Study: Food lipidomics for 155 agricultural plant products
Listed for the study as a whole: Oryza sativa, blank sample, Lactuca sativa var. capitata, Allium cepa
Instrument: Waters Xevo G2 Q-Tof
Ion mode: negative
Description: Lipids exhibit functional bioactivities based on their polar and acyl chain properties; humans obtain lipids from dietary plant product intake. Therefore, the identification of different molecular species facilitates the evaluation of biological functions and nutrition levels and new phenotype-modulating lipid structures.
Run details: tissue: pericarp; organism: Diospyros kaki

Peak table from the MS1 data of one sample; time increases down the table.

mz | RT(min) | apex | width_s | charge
671.462 | 12.50 | 2.6e2 | 3 | -
299.203 | 12.50 | 4.1e2 | 3 | -
159.976 | 12.50 | 2.3e2 | 1 | -
187.947 | 12.50 | 1.4e2 | 2 | -
123.060 | 12.50 | 3.6e2 | 2 | -
136.052 | 12.50 | 1.2e2 | 2 | -
695.462 | 12.51 | 3.9e2 | 2 | -
144.882 | 12.51 | 3.7e2 | 2 | -
101.933 | 12.51 | 1.4e2 | 1 | -
324.713 | 12.51 | 1.6e2 | 2 | -
288.755 | 12.52 | 1.5e2 | 2 | -
243.952 | 12.52 | 2.4e2 | 3 | -
134.034 | 12.52 | 1.3e2 | 3 | -
139.006 | 12.52 | 1.3e2 | 2 | -
158.889 | 12.52 | 1.1e2 | 2 | -
120.059 | 12.53 | 2.4e2 | 1 | -
101.937 | 12.53 | 1.4e2 | 1 | -
243.898 | 12.54 | 3.5e2 | 3 | -
197.806 | 12.54 | 3.0e2 | 2 | -
168.989 | 12.54 | 1.8e2 | 3 | -
121.036 | 12.56 | 2.0e2 | 3 | -
669.461 | 12.56 | 1.6e2 | 2 | -
320.723 | 12.56 | 4.8e2 | 2 | -
200.856 | 12.56 | 2.7e2 | 3 | -
129.939 | 12.57 | 1.2e2 | 2 | -
322.720 | 12.58 | 5.1e2 | 3 | -
197.809 | 12.58 | 2.6e2 | 2 | -
221.847 | 12.58 | 1.8e2 | 2 | -
123.053 | 12.59 | 2.0e2 | 3 | -
136.052 | 12.59 | 1.8e2 | 2 | -
243.903 | 12.60 | 3.9e2 | 2 | -
669.451 | 12.60 | 2.9e2 | 2 | -
671.469 | 12.61 | 1.7e2 | 2 | -
117.019 | 12.61 | 1.3e2 | 3 | -
219.847 | 12.62 | 3.2e2 | 5 | -
195.812 | 12.62 | 2.3e2 | 2 | -
299.202 | 12.63 | 3.7e2 | 4 | -
123.060 | 12.63 | 2.1e2 | 5 | -
162.895 | 12.63 | 1.1e2 | 4 | -
134.895 | 12.64 | 1.5e2 | 1 | -
